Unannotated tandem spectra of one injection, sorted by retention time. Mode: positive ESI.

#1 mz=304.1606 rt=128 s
| m/z | rel. int. |
|---|---|
| 304.1612 | 181 |
| 287.1334 | 49 |
| 246.1100 | 165 |
| 245.1077 | 999 |
| 218.1113 | 84 |
| 217.1093 | 562 |
| 200.0804 | 179 |
| 197.0756 | 42 |
| 175.0567 | 131 |
| 172.0810 | 91 |
| 130.0283 | 44 |
| 129.0647 | 66 |
| 120.0414 | 236 |
| 116.0310 | 43 |
| 112.0448 | 41 |
| 110.0302 | 115 |
| 98.0157 | 158 |
| 91.0087 | 75 |
| 86.0492 | 142 |
| 84.0337 | 55 |
| 70.0139 | 63 |

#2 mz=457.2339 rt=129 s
| m/z | rel. int. |
|---|---|
| 454.2612 | 108 |
| 439.2249 | 170 |
| 301.1349 | 469 |
| 254.1307 | 101 |
| 245.1113 | 104 |
| 244.1081 | 721 |
| 240.1127 | 159 |
| 226.0955 | 407 |
| 216.1176 | 172 |
| 215.1142 | 845 |
| 169.1024 | 91 |
| 169.0660 | 235 |
| 157.0643 | 190 |
| 156.0499 | 110 |
| 155.0487 | 999 |
| 147.0784 | 107 |
| 147.0417 | 101 |
| 141.0670 | 151 |
| 129.0646 | 850 |
| 127.0483 | 633 |
| 84.0330 | 96 |
| 70.0138 | 216 |

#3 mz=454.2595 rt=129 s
| m/z | rel. int. |
|---|---|
| 454.2597 | 154 |
| 439.2230 | 77 |
| 337.1737 | 65 |
| 301.1345 | 185 |
| 254.1293 | 88 |
| 244.1080 | 322 |
| 240.1125 | 142 |
| 226.0949 | 165 |
| 216.1175 | 142 |
| 215.1148 | 999 |
| 198.0972 | 47 |
| 169.1028 | 54 |
| 169.0663 | 100 |
| 157.0648 | 63 |
| 155.0485 | 406 |
| 147.0429 | 49 |
| 141.0668 | 89 |
| 129.0651 | 505 |
| 127.0485 | 257 |
| 110.0293 | 45 |
| 84.0336 | 85 |
| 70.0138 | 127 |

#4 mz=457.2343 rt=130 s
| m/z | rel. int. |
|---|---|
| 454.2595 | 108 |
| 439.2240 | 110 |
| 302.1353 | 74 |
| 301.1351 | 451 |
| 254.1302 | 91 |
| 245.1110 | 92 |
| 244.1084 | 664 |
| 240.1132 | 155 |
| 226.0951 | 368 |
| 216.1177 | 213 |
| 215.1144 | 969 |
| 198.0972 | 85 |
| 169.0664 | 202 |
| 157.0640 | 178 |
| 156.0506 | 91 |
| 155.0486 | 999 |
| 147.0422 | 87 |
| 141.0669 | 189 |
| 129.0647 | 760 |
| 127.0488 | 619 |
| 84.0337 | 103 |
| 70.0140 | 259 |

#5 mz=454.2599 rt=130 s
| m/z | rel. int. |
|---|---|
| 454.2605 | 145 |
| 439.2242 | 56 |
| 337.1735 | 68 |
| 301.1344 | 146 |
| 254.1299 | 58 |
| 244.1080 | 261 |
| 240.1123 | 144 |
| 226.0951 | 152 |
| 216.1179 | 123 |
| 215.1147 | 999 |
| 169.1022 | 60 |
| 169.0665 | 80 |
| 157.0651 | 68 |
| 156.0473 | 43 |
| 155.0484 | 381 |
| 147.0423 | 40 |
| 141.0664 | 57 |
| 129.0643 | 470 |
| 127.0485 | 223 |
| 84.0334 | 59 |
| 70.0139 | 161 |

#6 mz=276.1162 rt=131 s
| m/z | rel. int. |
|---|---|
| 205.0714 | 74 |
| 189.0463 | 143 |
| 188.0427 | 999 |
| 175.0895 | 165 |
| 170.0301 | 103 |
| 159.0593 | 144 |
| 147.0282 | 63 |
| 146.0256 | 639 |
| 144.0454 | 159 |
| 132.0435 | 102 |
| 130.0276 | 71 |
| 129.0644 | 54 |
| 120.0413 | 141 |
| 118.0252 | 100 |
| 116.0299 | 62 |
| 112.0461 | 64 |
| 110.0301 | 99 |
| 98.9315 | 68 |
| 86.0491 | 63 |
| 84.0334 | 73 |
| 83.9970 | 59 |
| 70.0138 | 88 |

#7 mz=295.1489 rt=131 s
| m/z | rel. int. |
|---|---|
| 212.9850 | 170 |
| 194.9718 | 405 |
| 175.0885 | 277 |
| 165.0231 | 285 |
| 156.0449 | 236 |
| 155.0474 | 155 |
| 150.9361 | 186 |
| 144.0459 | 641 |
| 136.0392 | 787 |
| 134.9595 | 186 |
| 129.0647 | 643 |
| 120.0411 | 999 |
| 119.0097 | 146 |
| 116.9453 | 279 |
| 116.0312 | 151 |
| 112.0445 | 173 |
| 110.0298 | 745 |
| 98.9314 | 217 |
| 86.0492 | 901 |
| 84.0332 | 653 |
| 83.9971 | 156 |
| 70.0135 | 232 |

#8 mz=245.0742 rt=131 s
| m/z | rel. int. |
|---|---|
| 198.0684 | 88 |
| 197.0653 | 999 |
| 181.0677 | 42 |
| 175.0883 | 55 |
| 169.0654 | 56 |
| 141.0308 | 416 |
| 129.0645 | 70 |
| 120.0415 | 80 |
| 110.0304 | 156 |
| 86.0501 | 47 |
| 86.0139 | 79 |
| 84.0332 | 125 |
| 70.0133 | 60 |

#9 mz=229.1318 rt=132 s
| m/z | rel. int. |
|---|---|
| 141.0670 | 92 |
| 129.0638 | 56 |
| 117.0374 | 41 |
| 116.0304 | 999 |
| 113.0665 | 43 |
| 110.0295 | 129 |
| 86.0494 | 568 |
| 84.0327 | 125 |
| 70.0143 | 348 |

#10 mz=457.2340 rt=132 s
| m/z | rel. int. |
|---|---|
| 454.2610 | 135 |
| 439.2233 | 96 |
| 337.1761 | 65 |
| 301.1354 | 361 |
| 254.1301 | 91 |
| 244.1079 | 505 |
| 240.1129 | 153 |
| 226.0955 | 273 |
| 216.1176 | 181 |
| 215.1148 | 999 |
| 198.0968 | 85 |
| 169.1033 | 63 |
| 169.0666 | 174 |
| 157.0638 | 140 |
| 156.0490 | 78 |
| 155.0484 | 780 |
| 141.0669 | 135 |
| 130.0675 | 63 |
| 129.0647 | 702 |
| 127.0484 | 439 |
| 84.0336 | 89 |
| 70.0141 | 235 |

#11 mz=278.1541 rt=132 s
| m/z | rel. int. |
|---|---|
| 278.1543 | 107 |
| 268.1220 | 159 |
| 240.1230 | 80 |
| 209.0674 | 93 |
| 205.0721 | 108 |
| 189.0461 | 162 |
| 188.0426 | 999 |
| 181.0685 | 87 |
| 175.0898 | 337 |
| 159.0594 | 100 |
| 158.0589 | 81 |
| 146.0253 | 318 |
| 144.0458 | 68 |
| 129.0645 | 113 |
| 120.0408 | 65 |
| 116.0309 | 75 |
| 115.0461 | 71 |
| 112.0458 | 118 |
| 110.0295 | 113 |
| 86.0495 | 105 |
| 83.9969 | 114 |
| 70.0141 | 83 |

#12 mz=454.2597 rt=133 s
| m/z | rel. int. |
|---|---|
| 454.2600 | 153 |
| 439.2236 | 51 |
| 337.1752 | 53 |
| 301.1354 | 135 |
| 254.1301 | 54 |
| 244.1079 | 229 |
| 240.1128 | 147 |
| 226.0953 | 144 |
| 216.1169 | 122 |
| 215.1146 | 999 |
| 189.0592 | 47 |
| 169.1028 | 65 |
| 169.0674 | 69 |
| 157.0651 | 71 |
| 156.0447 | 84 |
| 155.0485 | 312 |
| 141.0672 | 57 |
| 129.0649 | 519 |
| 127.0485 | 237 |
| 110.0300 | 59 |
| 84.0333 | 70 |
| 70.0141 | 143 |

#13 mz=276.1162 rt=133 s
| m/z | rel. int. |
|---|---|
| 189.0458 | 109 |
| 188.0431 | 999 |
| 175.0896 | 269 |
| 170.0291 | 86 |
| 159.0594 | 166 |
| 158.0602 | 86 |
| 146.0255 | 611 |
| 144.0458 | 137 |
| 132.0428 | 87 |
| 130.0275 | 67 |
| 129.0648 | 74 |
| 120.0414 | 170 |
| 118.0251 | 64 |
| 116.9457 | 65 |
| 116.0308 | 71 |
| 115.0457 | 79 |
| 112.0458 | 107 |
| 110.0301 | 147 |
| 86.0498 | 87 |
| 84.0333 | 90 |
| 83.9970 | 140 |
| 70.0138 | 115 |

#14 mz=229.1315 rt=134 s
| m/z | rel. int. |
|---|---|
| 156.0452 | 56 |
| 141.0672 | 75 |
| 130.0511 | 47 |
| 129.0645 | 81 |
| 120.0421 | 46 |
| 116.0302 | 999 |
| 110.0303 | 123 |
| 86.0494 | 482 |
| 84.0334 | 190 |
| 72.0290 | 54 |
| 70.0139 | 318 |

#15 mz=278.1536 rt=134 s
| m/z | rel. int. |
|---|---|
| 278.1550 | 141 |
| 268.1215 | 216 |
| 209.0664 | 128 |
| 205.0720 | 121 |
| 189.0465 | 175 |
| 188.0429 | 999 |
| 181.0689 | 119 |
| 175.0889 | 470 |
| 159.0604 | 125 |
| 158.0599 | 140 |
| 146.0257 | 270 |
| 129.0649 | 193 |
| 120.0406 | 142 |
| 116.0307 | 110 |
| 115.0468 | 102 |
| 112.0456 | 192 |
| 110.0298 | 191 |
| 98.9309 | 122 |
| 86.0491 | 167 |
| 84.0332 | 171 |
| 83.9968 | 180 |
| 70.0138 | 121 |

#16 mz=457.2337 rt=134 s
| m/z | rel. int. |
|---|---|
| 454.2623 | 127 |
| 439.2220 | 135 |
| 301.1348 | 491 |
| 254.1312 | 181 |
| 244.1079 | 680 |
| 240.1123 | 214 |
| 226.0959 | 364 |
| 216.1176 | 150 |
| 215.1145 | 937 |
| 189.0589 | 167 |
| 175.0897 | 154 |
| 169.0669 | 261 |
| 158.0604 | 130 |
| 157.0653 | 213 |
| 155.0482 | 999 |
| 141.0670 | 173 |
| 129.0648 | 992 |
| 127.0487 | 617 |
| 110.0289 | 143 |
| 86.0500 | 163 |
| 84.0332 | 198 |
| 70.0140 | 314 |

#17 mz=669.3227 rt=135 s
| m/z | rel. int. |
|---|---|
| 669.3240 | 553 |
| 651.3101 | 46 |
| 568.2719 | 60 |
| 541.2581 | 97 |
| 513.2540 | 48 |
| 512.2507 | 260 |
| 511.2481 | 999 |
| 426.1903 | 92 |
| 415.1937 | 57 |
| 414.1903 | 297 |
| 369.1652 | 54 |
| 339.1518 | 48 |
| 301.1345 | 47 |
| 286.1244 | 42 |
| 268.1105 | 130 |
| 256.1092 | 117 |
| 244.1080 | 170 |
| 189.0589 | 48 |
| 171.0459 | 42 |
| 155.0486 | 126 |
| 127.0481 | 61 |
| 70.0137 | 73 |

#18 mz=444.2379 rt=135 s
| m/z | rel. int. |
|---|---|
| 442.2594 | 181 |
| 245.1096 | 110 |
| 244.1082 | 999 |
| 230.0908 | 94 |
| 227.0801 | 132 |
| 226.0956 | 91 |
| 189.0590 | 100 |
| 175.0885 | 75 |
| 173.0988 | 317 |
| 171.0457 | 73 |
| 155.0485 | 206 |
| 147.0787 | 157 |
| 147.0421 | 436 |
| 130.0491 | 137 |
| 130.0122 | 162 |
| 129.0649 | 300 |
| 127.0484 | 169 |
| 110.0297 | 89 |
| 86.0493 | 243 |
| 86.0123 | 74 |
| 84.0339 | 154 |
| 70.0141 | 229 |

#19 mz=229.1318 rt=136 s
| m/z | rel. int. |
|---|---|
| 175.0895 | 72 |
| 141.0673 | 142 |
| 130.0621 | 59 |
| 129.0646 | 145 |
| 120.0414 | 208 |
| 117.0317 | 72 |
| 116.0305 | 999 |
| 113.0663 | 77 |
| 112.0456 | 72 |
| 110.0297 | 249 |
| 93.0010 | 45 |
| 86.0496 | 503 |
| 84.0336 | 302 |
| 83.9970 | 41 |
| 72.0297 | 42 |
| 70.0136 | 416 |

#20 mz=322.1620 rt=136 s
| m/z | rel. int. |
|---|---|
| 299.2033 | 71 |
| 244.1446 | 73 |
| 219.1254 | 203 |
| 217.1127 | 70 |
| 183.1210 | 42 |
| 175.0855 | 113 |
| 172.0850 | 76 |
| 156.0448 | 65 |
| 143.0833 | 76 |
| 136.0390 | 47 |
| 129.0645 | 203 |
| 127.0485 | 55 |
| 121.0448 | 84 |
| 120.0414 | 999 |
| 110.0297 | 117 |
| 86.0492 | 92 |
| 86.0135 | 64 |
| 84.0340 | 89 |
| 83.9968 | 56 |
| 72.0301 | 66 |
| 70.0137 | 71 |

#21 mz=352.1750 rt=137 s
| m/z | rel. int. |
|---|---|
| 189.0601 | 91 |
| 182.0535 | 68 |
| 175.0893 | 130 |
| 171.0461 | 73 |
| 165.0230 | 89 |
| 156.0443 | 87 |
| 155.0490 | 83 |
| 143.0829 | 214 |
| 137.0430 | 74 |
| 136.0393 | 999 |
| 129.0645 | 320 |
| 127.0494 | 161 |
| 120.0416 | 391 |
| 115.0463 | 70 |
| 112.0458 | 137 |
| 110.0301 | 289 |
| 86.0497 | 233 |
| 86.0130 | 124 |
| 84.0332 | 213 |
| 83.9972 | 95 |
| 72.0304 | 114 |
| 70.0140 | 145 |

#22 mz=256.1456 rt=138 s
| m/z | rel. int. |
|---|---|
| 245.1480 | 128 |
| 244.1443 | 999 |
| 226.1309 | 144 |
| 211.1198 | 93 |
| 194.9735 | 52 |
| 183.1203 | 402 |
| 175.0891 | 81 |
| 156.0471 | 65 |
| 155.0490 | 288 |
| 150.9346 | 50 |
| 147.0782 | 576 |
| 134.9602 | 56 |
| 130.0491 | 343 |
| 129.0642 | 336 |
| 127.0484 | 517 |
| 120.0423 | 66 |
| 116.9454 | 63 |
| 110.0297 | 166 |
| 98.9314 | 73 |
| 86.0494 | 154 |
| 84.0333 | 292 |
| 70.0140 | 589 |

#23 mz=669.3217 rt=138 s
| m/z | rel. int. |
|---|---|
| 669.3231 | 675 |
| 667.3229 | 50 |
| 666.3250 | 52 |
| 651.3112 | 55 |
| 568.2700 | 78 |
| 512.2525 | 261 |
| 511.2475 | 999 |
| 454.2235 | 80 |
| 426.1900 | 95 |
| 415.1911 | 70 |
| 414.1890 | 273 |
| 369.1669 | 53 |
| 339.1532 | 57 |
| 301.1350 | 69 |
| 268.1104 | 157 |
| 256.1099 | 121 |
| 244.1073 | 200 |
| 189.0590 | 49 |
| 155.0482 | 162 |
| 129.0643 | 49 |
| 127.0479 | 77 |
| 70.0136 | 96 |

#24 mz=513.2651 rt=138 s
| m/z | rel. int. |
|---|---|
| 513.2715 | 308 |
| 511.3203 | 176 |
| 311.1561 | 80 |
| 260.1043 | 141 |
| 254.1304 | 55 |
| 245.1474 | 118 |
| 244.1443 | 817 |
| 244.1073 | 58 |
| 240.1496 | 55 |
| 226.1312 | 140 |
| 203.0764 | 155 |
| 175.0883 | 75 |
| 171.0461 | 53 |
| 169.1032 | 77 |
| 156.0502 | 100 |
| 155.0485 | 999 |
| 147.0787 | 159 |
| 129.0647 | 166 |
| 127.0485 | 578 |
| 110.0301 | 55 |
| 86.0494 | 74 |
| 70.0139 | 121 |

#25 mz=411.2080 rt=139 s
| m/z | rel. int. |
|---|---|
| 312.1526 | 160 |
| 300.1390 | 202 |
| 244.1075 | 365 |
| 226.0952 | 178 |
| 203.0758 | 318 |
| 189.0584 | 268 |
| 175.0873 | 228 |
| 171.0461 | 354 |
| 159.0444 | 162 |
| 156.0447 | 209 |
| 155.0487 | 799 |
| 147.0424 | 155 |
| 143.0459 | 180 |
| 136.0393 | 313 |
| 129.0648 | 621 |
| 127.0482 | 999 |
| 120.0411 | 533 |
| 110.0297 | 254 |
| 86.0494 | 283 |
| 86.0130 | 158 |
| 84.0337 | 241 |
| 70.0138 | 581 |

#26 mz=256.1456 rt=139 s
| m/z | rel. int. |
|---|---|
| 245.1481 | 104 |
| 244.1442 | 999 |
| 226.1318 | 124 |
| 211.1198 | 87 |
| 184.1241 | 45 |
| 183.1205 | 361 |
| 175.0883 | 49 |
| 156.0460 | 50 |
| 155.0490 | 262 |
| 150.9342 | 44 |
| 148.0819 | 45 |
| 147.0784 | 579 |
| 130.0491 | 377 |
| 129.0644 | 318 |
| 127.0487 | 540 |
| 120.0404 | 42 |
| 115.0464 | 59 |
| 110.0299 | 118 |
| 98.9313 | 43 |
| 86.0496 | 175 |
| 84.0332 | 342 |
| 70.0141 | 674 |

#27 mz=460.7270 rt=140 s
| m/z | rel. int. |
|---|---|
| 458.2575 | 560 |
| 366.6837 | 304 |
| 318.1538 | 179 |
| 311.1677 | 227 |
| 286.1233 | 720 |
| 244.1079 | 180 |
| 233.1095 | 277 |
| 201.0964 | 214 |
| 189.0594 | 999 |
| 187.0802 | 227 |
| 175.0888 | 184 |
| 171.0469 | 255 |
| 156.0448 | 186 |
| 155.0482 | 754 |
| 136.0388 | 189 |
| 129.0647 | 743 |
| 127.0490 | 530 |
| 110.0298 | 236 |
| 86.0491 | 291 |
| 86.0131 | 182 |
| 84.0331 | 230 |
| 70.0141 | 689 |

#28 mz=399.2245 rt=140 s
| m/z | rel. int. |
|---|---|
| 399.2259 | 999 |
| 271.1578 | 108 |
| 212.0786 | 112 |
| 198.1037 | 84 |
| 197.1015 | 588 |
| 183.1201 | 225 |
| 175.0890 | 396 |
| 158.0597 | 530 |
| 155.0484 | 194 |
| 141.0669 | 74 |
| 136.0394 | 78 |
| 129.0644 | 340 |
| 127.0486 | 220 |
| 120.0413 | 80 |
| 116.0305 | 286 |
| 115.0461 | 123 |
| 112.0451 | 135 |
| 110.0292 | 192 |
| 86.0496 | 272 |
| 84.0337 | 148 |
| 83.9969 | 100 |
| 70.0140 | 278 |

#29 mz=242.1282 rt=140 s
| m/z | rel. int. |
|---|---|
| 200.9905 | 107 |
| 198.1035 | 106 |
| 197.1015 | 777 |
| 175.0891 | 266 |
| 169.1035 | 169 |
| 158.0599 | 114 |
| 156.0437 | 177 |
| 152.0727 | 107 |
| 141.0670 | 280 |
| 136.0390 | 308 |
| 129.0642 | 377 |
| 129.0280 | 115 |
| 120.0413 | 359 |
| 116.0296 | 135 |
| 112.0450 | 160 |
| 110.0290 | 501 |
| 98.9319 | 121 |
| 86.0491 | 999 |
| 84.0332 | 730 |
| 83.9971 | 929 |
| 72.0302 | 122 |
| 70.0137 | 375 |

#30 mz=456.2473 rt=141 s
| m/z | rel. int. |
|---|---|
| 456.2509 | 999 |
| 286.1223 | 186 |
| 271.1580 | 75 |
| 254.1301 | 80 |
| 244.1083 | 73 |
| 226.0949 | 85 |
| 189.0590 | 269 |
| 175.0888 | 283 |
| 171.0455 | 70 |
| 158.0598 | 231 |
| 156.0448 | 72 |
| 155.0488 | 231 |
| 136.0394 | 81 |
| 129.0647 | 225 |
| 127.0489 | 158 |
| 116.0300 | 116 |
| 115.0464 | 104 |
| 112.0459 | 92 |
| 110.0296 | 90 |
| 86.0497 | 249 |
| 84.0331 | 81 |
| 70.0143 | 161 |

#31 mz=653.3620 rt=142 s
| m/z | rel. int. |
|---|---|
| 653.3631 | 999 |
| 651.3160 | 65 |
| 565.3153 | 84 |
| 564.3126 | 256 |
| 536.3171 | 110 |
| 465.2384 | 152 |
| 414.2631 | 90 |
| 368.1818 | 119 |
| 351.1542 | 104 |
| 287.1622 | 79 |
| 286.1593 | 552 |
| 286.1230 | 118 |
| 244.1082 | 65 |
| 240.1131 | 143 |
| 240.0764 | 61 |
| 197.1016 | 250 |
| 189.0594 | 78 |
| 169.1028 | 252 |
| 155.0484 | 136 |
| 129.0647 | 967 |
| 127.0488 | 93 |
| 84.0338 | 86 |

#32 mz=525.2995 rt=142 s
| m/z | rel. int. |
|---|---|
| 525.2986 | 412 |
| 436.2472 | 159 |
| 408.2514 | 183 |
| 399.2272 | 190 |
| 337.1741 | 240 |
| 329.1682 | 246 |
| 286.1588 | 737 |
| 286.1249 | 307 |
| 272.1424 | 295 |
| 268.1207 | 289 |
| 254.1292 | 331 |
| 244.1075 | 155 |
| 240.1140 | 298 |
| 226.1318 | 159 |
| 197.1012 | 645 |
| 189.0587 | 299 |
| 169.1029 | 999 |
| 155.0485 | 605 |
| 147.0416 | 210 |
| 129.0647 | 622 |
| 127.0484 | 322 |
| 70.0139 | 276 |

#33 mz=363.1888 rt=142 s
| m/z | rel. int. |
|---|---|
| 329.1794 | 161 |
| 279.0477 | 156 |
| 278.1314 | 192 |
| 255.1252 | 205 |
| 217.1122 | 245 |
| 175.0891 | 234 |
| 171.0455 | 247 |
| 169.1027 | 247 |
| 156.0445 | 166 |
| 155.0482 | 322 |
| 143.0834 | 151 |
| 143.0465 | 264 |
| 136.0393 | 489 |
| 129.0646 | 788 |
| 127.0489 | 331 |
| 120.0414 | 999 |
| 115.0456 | 150 |
| 110.0298 | 435 |
| 86.0494 | 499 |
| 86.0128 | 299 |
| 84.0330 | 292 |
| 70.0142 | 298 |

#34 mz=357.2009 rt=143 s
| m/z | rel. int. |
|---|---|
| 245.1107 | 42 |
| 244.1081 | 337 |
| 227.0798 | 57 |
| 188.0832 | 71 |
| 187.0797 | 999 |
| 173.0620 | 40 |
| 156.0472 | 60 |
| 155.0484 | 485 |
| 143.0828 | 41 |
| 129.0644 | 173 |
| 127.0486 | 559 |
| 120.0412 | 52 |
| 110.0295 | 106 |
| 86.0495 | 229 |
| 84.0332 | 85 |
| 70.0139 | 257 |

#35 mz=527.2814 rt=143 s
| m/z | rel. int. |
|---|---|
| 527.2864 | 999 |
| 525.2988 | 129 |
| 430.2226 | 124 |
| 424.2469 | 122 |
| 329.1684 | 338 |
| 327.1876 | 159 |
| 286.1586 | 173 |
| 286.1257 | 117 |
| 272.1419 | 574 |
| 268.1212 | 122 |
| 256.1094 | 250 |
| 254.1299 | 361 |
| 238.0966 | 206 |
| 226.1314 | 234 |
| 197.1017 | 346 |
| 189.0596 | 130 |
| 171.0825 | 197 |
| 169.1028 | 631 |
| 155.0486 | 844 |
| 129.0643 | 304 |
| 127.0488 | 359 |
| 70.0138 | 273 |

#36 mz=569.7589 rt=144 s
| m/z | rel. int. |
|---|---|
| 512.2491 | 134 |
| 511.2477 | 517 |
| 459.1970 | 223 |
| 458.1933 | 926 |
| 448.1943 | 225 |
| 430.1961 | 264 |
| 419.6815 | 175 |
| 414.1906 | 479 |
| 363.6549 | 139 |
| 363.1537 | 331 |
| 301.1360 | 158 |
| 286.1211 | 155 |
| 268.1100 | 230 |
| 245.1117 | 154 |
| 244.1078 | 999 |
| 226.0969 | 136 |
| 171.0457 | 152 |
| 169.0665 | 203 |
| 155.0485 | 252 |
| 129.0650 | 175 |
| 127.0483 | 163 |
| 70.0137 | 305 |

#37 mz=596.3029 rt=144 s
| m/z | rel. int. |
|---|---|
| 596.3038 | 584 |
| 408.2159 | 128 |
| 380.2198 | 95 |
| 344.1525 | 65 |
| 343.1488 | 371 |
| 311.1562 | 134 |
| 287.1255 | 133 |
| 286.1226 | 999 |
| 283.1598 | 50 |
| 268.1114 | 58 |
| 254.1298 | 72 |
| 236.1174 | 84 |
| 226.1320 | 63 |
| 212.0781 | 61 |
| 190.0625 | 43 |
| 189.0591 | 417 |
| 169.1025 | 63 |
| 156.0505 | 75 |
| 155.0485 | 851 |
| 127.0485 | 408 |
| 70.0140 | 71 |

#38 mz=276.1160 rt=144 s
| m/z | rel. int. |
|---|---|
| 235.0600 | 67 |
| 231.0902 | 138 |
| 190.0320 | 50 |
| 188.0427 | 129 |
| 186.0630 | 80 |
| 175.0889 | 121 |
| 156.0432 | 88 |
| 147.0775 | 48 |
| 146.0260 | 65 |
| 136.0400 | 107 |
| 129.0646 | 229 |
| 121.0446 | 106 |
| 120.0414 | 999 |
| 115.0453 | 49 |
| 112.0455 | 79 |
| 110.0298 | 274 |
| 103.0114 | 67 |
| 91.0077 | 69 |
| 86.0494 | 110 |
| 84.0334 | 246 |
| 83.9967 | 135 |
| 70.0134 | 120 |

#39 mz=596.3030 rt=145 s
| m/z | rel. int. |
|---|---|
| 596.3039 | 595 |
| 539.2797 | 53 |
| 408.2155 | 127 |
| 380.2187 | 90 |
| 344.1509 | 76 |
| 343.1485 | 372 |
| 311.1563 | 130 |
| 287.1258 | 141 |
| 286.1225 | 999 |
| 283.1593 | 47 |
| 268.1099 | 60 |
| 254.1296 | 78 |
| 236.1165 | 84 |
| 226.1309 | 69 |
| 212.0782 | 71 |
| 189.0590 | 490 |
| 169.1026 | 88 |
| 156.0507 | 87 |
| 155.0485 | 977 |
| 129.0643 | 47 |
| 127.0484 | 508 |
| 70.0139 | 84 |

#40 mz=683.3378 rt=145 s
| m/z | rel. int. |
|---|---|
| 683.3380 | 455 |
| 585.2688 | 48 |
| 584.2655 | 160 |
| 529.2472 | 50 |
| 528.2458 | 254 |
| 527.2427 | 999 |
| 431.1877 | 50 |
| 430.1858 | 280 |
| 424.2111 | 78 |
| 343.1482 | 57 |
| 286.1224 | 166 |
| 268.1096 | 95 |
| 260.1043 | 127 |
| 254.1300 | 66 |
| 189.0592 | 45 |
| 155.0484 | 134 |
| 127.0488 | 71 |
| 70.0139 | 53 |

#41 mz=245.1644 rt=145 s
| m/z | rel. int. |
|---|---|
| 181.0682 | 46 |
| 175.0895 | 64 |
| 156.0434 | 43 |
| 136.0403 | 50 |
| 130.0500 | 72 |
| 129.0646 | 137 |
| 120.0412 | 175 |
| 110.0303 | 173 |
| 103.0110 | 40 |
| 87.0531 | 56 |
| 86.0495 | 999 |
| 84.0334 | 296 |
| 70.0141 | 123 |
| 69.0186 | 64 |

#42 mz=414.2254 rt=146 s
| m/z | rel. int. |
|---|---|
| 301.1351 | 390 |
| 268.1470 | 76 |
| 245.1114 | 124 |
| 244.1080 | 893 |
| 226.0953 | 412 |
| 215.1143 | 107 |
| 198.0973 | 123 |
| 189.0592 | 69 |
| 183.1201 | 88 |
| 171.0819 | 86 |
| 169.0665 | 349 |
| 156.0498 | 101 |
| 155.0485 | 999 |
| 147.0417 | 122 |
| 143.0828 | 73 |
| 141.0670 | 408 |
| 129.0641 | 156 |
| 127.0486 | 683 |
| 110.0294 | 81 |
| 86.0494 | 196 |
| 86.0132 | 74 |
| 70.0138 | 344 |

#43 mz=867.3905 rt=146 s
| m/z | rel. int. |
|---|---|
| 867.3922 | 926 |
| 865.4171 | 316 |
| 835.3994 | 91 |
| 683.3290 | 126 |
| 682.3254 | 369 |
| 681.3215 | 999 |
| 596.3046 | 69 |
| 568.2704 | 71 |
| 554.2906 | 78 |
| 512.2505 | 223 |
| 511.2477 | 660 |
| 455.2234 | 71 |
| 454.2206 | 177 |
| 438.1916 | 96 |
| 414.1895 | 167 |
| 286.1216 | 132 |
| 268.1103 | 132 |
| 245.1653 | 231 |
| 244.1089 | 107 |
| 171.0466 | 122 |
| 155.0481 | 132 |
| 127.0495 | 78 |

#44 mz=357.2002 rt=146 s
| m/z | rel. int. |
|---|---|
| 244.1079 | 269 |
| 188.0825 | 112 |
| 187.0795 | 999 |
| 175.0884 | 124 |
| 171.0452 | 94 |
| 156.0450 | 134 |
| 155.0485 | 493 |
| 147.0791 | 93 |
| 143.0829 | 181 |
| 143.0459 | 97 |
| 136.0396 | 152 |
| 129.0647 | 526 |
| 127.0484 | 639 |
| 120.0413 | 271 |
| 115.0467 | 81 |
| 112.0461 | 107 |
| 110.0295 | 348 |
| 86.0494 | 523 |
| 86.0130 | 114 |
| 84.0337 | 298 |
| 83.9968 | 99 |
| 70.0141 | 445 |

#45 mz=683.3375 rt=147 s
| m/z | rel. int. |
|---|---|
| 683.3399 | 623 |
| 584.2671 | 168 |
| 539.2803 | 55 |
| 529.2484 | 60 |
| 528.2461 | 278 |
| 527.2430 | 999 |
| 431.1897 | 67 |
| 430.1859 | 311 |
| 424.2111 | 95 |
| 343.1483 | 173 |
| 313.1723 | 70 |
| 287.1251 | 80 |
| 286.1225 | 512 |
| 268.1102 | 139 |
| 260.1046 | 169 |
| 254.1290 | 84 |
| 242.0919 | 94 |
| 189.0591 | 169 |
| 169.1027 | 73 |
| 155.0485 | 282 |
| 127.0486 | 137 |
| 70.0140 | 83 |

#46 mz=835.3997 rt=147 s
| m/z | rel. int. |
|---|---|
| 835.3999 | 999 |
| 779.3802 | 23 |
| 778.3774 | 50 |
| 760.3660 | 25 |
| 682.3239 | 34 |
| 681.3217 | 83 |
| 592.2728 | 48 |
| 568.2739 | 29 |
| 535.2488 | 19 |
| 512.2509 | 75 |
| 511.2474 | 280 |
| 423.1988 | 22 |
| 422.1960 | 93 |
| 414.1904 | 46 |
| 325.1368 | 64 |
| 286.1220 | 48 |
| 268.1104 | 48 |
| 250.0979 | 23 |
| 244.1072 | 21 |
| 171.0462 | 20 |
| 155.0487 | 82 |
| 127.0484 | 62 |

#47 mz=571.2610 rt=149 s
| m/z | rel. int. |
|---|---|
| 571.2635 | 999 |
| 569.3023 | 45 |
| 514.2299 | 65 |
| 417.1717 | 106 |
| 325.1373 | 43 |
| 312.1516 | 172 |
| 304.1179 | 27 |
| 268.1106 | 58 |
| 256.1276 | 28 |
| 255.1248 | 192 |
| 247.0902 | 144 |
| 243.0587 | 31 |
| 215.0897 | 30 |
| 175.0891 | 49 |
| 171.0460 | 34 |
| 167.0500 | 49 |
| 158.0600 | 40 |
| 156.0507 | 30 |
| 155.0484 | 298 |
| 129.0650 | 31 |
| 127.0485 | 309 |
| 70.0137 | 80 |

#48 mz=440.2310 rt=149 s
| m/z | rel. int. |
|---|---|
| 425.2070 | 128 |
| 325.1738 | 71 |
| 312.1518 | 55 |
| 286.1590 | 52 |
| 268.1469 | 68 |
| 255.1254 | 109 |
| 250.1341 | 66 |
| 240.1490 | 83 |
| 211.1186 | 59 |
| 183.1207 | 195 |
| 171.0461 | 130 |
| 156.0497 | 98 |
| 155.0485 | 999 |
| 143.0468 | 118 |
| 136.0388 | 63 |
| 129.0647 | 113 |
| 128.0519 | 55 |
| 127.0487 | 668 |
| 110.0299 | 51 |
| 86.0496 | 95 |
| 86.0131 | 70 |
| 70.0139 | 149 |

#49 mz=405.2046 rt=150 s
| m/z | rel. int. |
|---|---|
| 405.2050 | 355 |
| 294.1653 | 89 |
| 231.0902 | 433 |
| 186.0633 | 81 |
| 175.0876 | 89 |
| 171.0470 | 89 |
| 156.0443 | 92 |
| 155.0487 | 121 |
| 147.0785 | 377 |
| 143.0824 | 119 |
| 136.0388 | 217 |
| 130.0492 | 421 |
| 129.0645 | 678 |
| 127.0485 | 141 |
| 121.0453 | 109 |
| 120.0413 | 999 |
| 110.0297 | 236 |
| 86.0495 | 295 |
| 86.0131 | 95 |
| 84.0333 | 361 |
| 83.9969 | 130 |
| 70.0138 | 179 |

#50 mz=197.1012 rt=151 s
| m/z | rel. int. |
|---|---|
| 197.1016 | 440 |
| 180.0730 | 51 |
| 170.1065 | 43 |
| 169.1027 | 306 |
| 155.0446 | 107 |
| 154.0404 | 999 |
| 153.0322 | 142 |
| 141.1031 | 134 |
| 137.0343 | 50 |
| 124.0735 | 348 |
| 100.0316 | 117 |
| 98.0157 | 131 |
| 72.0302 | 89 |
| 70.0138 | 309 |

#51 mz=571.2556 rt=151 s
| m/z | rel. int. |
|---|---|
| 571.2609 | 863 |
| 569.3022 | 210 |
| 514.2296 | 199 |
| 417.1720 | 299 |
| 325.1367 | 155 |
| 312.1510 | 130 |
| 304.1172 | 121 |
| 286.1226 | 107 |
| 286.0876 | 93 |
| 268.1129 | 188 |
| 255.1251 | 143 |
| 250.0977 | 81 |
| 247.0903 | 473 |
| 244.1075 | 165 |
| 189.0595 | 130 |
| 171.0457 | 125 |
| 156.0499 | 93 |
| 155.0486 | 985 |
| 129.0643 | 172 |
| 128.0518 | 78 |
| 127.0485 | 999 |
| 70.0140 | 184 |

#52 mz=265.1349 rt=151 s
| m/z | rel. int. |
|---|---|
| 175.0893 | 49 |
| 166.0549 | 174 |
| 156.0449 | 75 |
| 136.0398 | 48 |
| 131.0118 | 41 |
| 130.0501 | 47 |
| 129.0648 | 109 |
| 121.0445 | 88 |
| 120.0412 | 999 |
| 116.0301 | 64 |
| 110.0296 | 240 |
| 103.0115 | 97 |
| 86.0494 | 120 |
| 84.0334 | 191 |
| 72.0299 | 455 |
| 70.0137 | 111 |

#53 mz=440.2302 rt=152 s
| m/z | rel. int. |
|---|---|
| 337.1740 | 260 |
| 266.0948 | 292 |
| 230.0908 | 135 |
| 197.1015 | 283 |
| 183.1207 | 221 |
| 173.0981 | 127 |
| 173.0617 | 469 |
| 171.0821 | 237 |
| 171.0463 | 164 |
| 169.1024 | 265 |
| 156.0452 | 208 |
| 155.0485 | 999 |
| 143.0829 | 229 |
| 143.0464 | 160 |
| 136.0395 | 517 |
| 129.0645 | 377 |
| 127.0488 | 765 |
| 120.0411 | 138 |
| 110.0301 | 195 |
| 86.0494 | 266 |
| 84.0333 | 118 |
| 70.0137 | 370 |

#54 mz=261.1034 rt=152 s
| m/z | rel. int. |
|---|---|
| 261.1041 | 139 |
| 175.0894 | 100 |
| 156.0447 | 104 |
| 155.0487 | 286 |
| 154.0401 | 431 |
| 136.0392 | 974 |
| 134.9590 | 97 |
| 129.0646 | 182 |
| 121.0437 | 87 |
| 120.0413 | 975 |
| 119.0090 | 147 |
| 116.0303 | 157 |
| 113.0296 | 149 |
| 112.0462 | 83 |
| 110.0295 | 236 |
| 107.0070 | 999 |
| 103.0104 | 128 |
| 98.0166 | 101 |
| 91.0083 | 134 |
| 86.0495 | 145 |
| 84.0334 | 271 |
| 70.0138 | 234 |

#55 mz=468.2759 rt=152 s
| m/z | rel. int. |
|---|---|
| 468.2763 | 999 |
| 260.1772 | 147 |
| 244.1076 | 45 |
| 226.0957 | 39 |
| 210.0702 | 71 |
| 209.0667 | 601 |
| 183.1203 | 51 |
| 182.0712 | 98 |
| 181.0681 | 930 |
| 155.0484 | 118 |
| 147.0784 | 424 |
| 136.0395 | 46 |
| 130.0488 | 281 |
| 129.0645 | 286 |
| 127.0486 | 98 |
| 120.0414 | 41 |
| 86.0496 | 158 |
| 84.0332 | 121 |
| 83.9970 | 39 |
| 70.0139 | 154 |

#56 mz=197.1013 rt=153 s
| m/z | rel. int. |
|---|---|
| 197.1018 | 413 |
| 180.0721 | 43 |
| 169.1031 | 241 |
| 155.0449 | 131 |
| 154.0405 | 999 |
| 153.0326 | 162 |
| 141.1032 | 121 |
| 137.0345 | 56 |
| 126.0407 | 47 |
| 124.0734 | 331 |
| 100.0320 | 120 |
| 98.0163 | 182 |
| 72.0296 | 88 |
| 70.0140 | 319 |

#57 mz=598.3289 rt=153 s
| m/z | rel. int. |
|---|---|
| 598.3305 | 999 |
| 596.3174 | 44 |
| 523.2927 | 30 |
| 495.2987 | 34 |
| 414.1900 | 104 |
| 407.1961 | 47 |
| 396.2239 | 36 |
| 379.1996 | 111 |
| 308.1199 | 56 |
| 301.1349 | 27 |
| 268.1197 | 83 |
| 244.1083 | 93 |
| 240.1213 | 28 |
| 226.0952 | 45 |
| 189.0592 | 31 |
| 175.0807 | 35 |
| 171.0458 | 41 |
| 155.0486 | 70 |
| 136.0391 | 30 |
| 129.0645 | 97 |
| 127.0489 | 47 |
| 70.0142 | 30 |

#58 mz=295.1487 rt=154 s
| m/z | rel. int. |
|---|---|
| 137.0425 | 88 |
| 136.0364 | 999 |
| 129.0648 | 130 |
| 120.0415 | 90 |
| 119.0095 | 201 |
| 110.0298 | 89 |
| 91.0085 | 143 |
| 86.0499 | 85 |
| 84.0330 | 107 |
| 70.0138 | 51 |

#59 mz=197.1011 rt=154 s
| m/z | rel. int. |
|---|---|
| 197.1017 | 379 |
| 180.0732 | 48 |
| 170.1071 | 41 |
| 169.1031 | 292 |
| 155.0437 | 106 |
| 154.0405 | 999 |
| 153.0326 | 174 |
| 150.9350 | 48 |
| 141.1031 | 149 |
| 137.0349 | 63 |
| 134.9601 | 41 |
| 126.0401 | 48 |
| 124.0735 | 370 |
| 111.9852 | 49 |
| 100.0315 | 90 |
| 98.9314 | 73 |
| 98.0158 | 209 |
| 72.0301 | 125 |
| 70.0139 | 341 |

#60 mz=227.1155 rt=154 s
| m/z | rel. int. |
|---|---|
| 227.1161 | 999 |
| 199.1176 | 448 |
| 181.1041 | 136 |
| 171.0420 | 102 |
| 170.0378 | 896 |
| 169.0292 | 97 |
| 154.0902 | 95 |
| 153.1048 | 369 |
| 143.0464 | 107 |
| 136.0756 | 485 |
| 129.0656 | 134 |
| 125.0324 | 112 |
| 120.0409 | 116 |
| 114.0508 | 249 |
| 114.0142 | 293 |
| 113.0297 | 100 |
| 110.0297 | 139 |
| 86.0495 | 517 |
| 86.0131 | 612 |
| 84.0329 | 186 |
| 70.0136 | 107 |
| 67.9977 | 186 |

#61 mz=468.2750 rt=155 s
| m/z | rel. int. |
|---|---|
| 468.2769 | 901 |
| 260.1779 | 213 |
| 244.1076 | 252 |
| 229.1316 | 282 |
| 227.1151 | 194 |
| 221.0802 | 215 |
| 209.0667 | 711 |
| 181.0682 | 999 |
| 171.0468 | 193 |
| 156.0449 | 197 |
| 155.0486 | 690 |
| 147.0785 | 543 |
| 136.0394 | 380 |
| 130.0493 | 294 |
| 129.0648 | 716 |
| 127.0488 | 600 |
| 120.0412 | 493 |
| 110.0296 | 416 |
| 86.0496 | 498 |
| 86.0132 | 192 |
| 84.0340 | 319 |
| 70.0143 | 412 |

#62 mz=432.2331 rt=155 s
| m/z | rel. int. |
|---|---|
| 425.2066 | 131 |
| 255.1256 | 93 |
| 250.1338 | 78 |
| 231.0899 | 258 |
| 203.0769 | 245 |
| 199.1541 | 86 |
| 183.1208 | 150 |
| 175.0889 | 224 |
| 171.0821 | 91 |
| 158.0598 | 272 |
| 156.0496 | 119 |
| 155.0486 | 999 |
| 143.0824 | 100 |
| 136.0399 | 86 |
| 129.0646 | 357 |
| 127.0486 | 797 |
| 120.0411 | 208 |
| 116.0304 | 126 |
| 110.0298 | 103 |
| 86.0497 | 279 |
| 84.0335 | 81 |
| 70.0140 | 226 |

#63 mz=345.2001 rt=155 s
| m/z | rel. int. |
|---|---|
| 199.1533 | 82 |
| 198.0498 | 84 |
| 189.0966 | 74 |
| 186.0953 | 142 |
| 175.0797 | 202 |
| 171.0826 | 146 |
| 169.0672 | 90 |
| 157.0652 | 68 |
| 156.0441 | 72 |
| 152.0378 | 107 |
| 144.0864 | 105 |
| 143.0830 | 951 |
| 141.0670 | 140 |
| 136.0391 | 67 |
| 129.0647 | 474 |
| 127.0486 | 152 |
| 120.0414 | 160 |
| 110.0300 | 178 |
| 86.0494 | 999 |
| 84.0329 | 147 |
| 72.0301 | 237 |
| 70.0140 | 128 |

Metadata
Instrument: impact HD
Sample: setting: growth temperature 28 C; extract: methanol; medium: DSMZ medium 1; run type: medium control
Study: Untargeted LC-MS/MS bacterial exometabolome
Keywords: Natural products
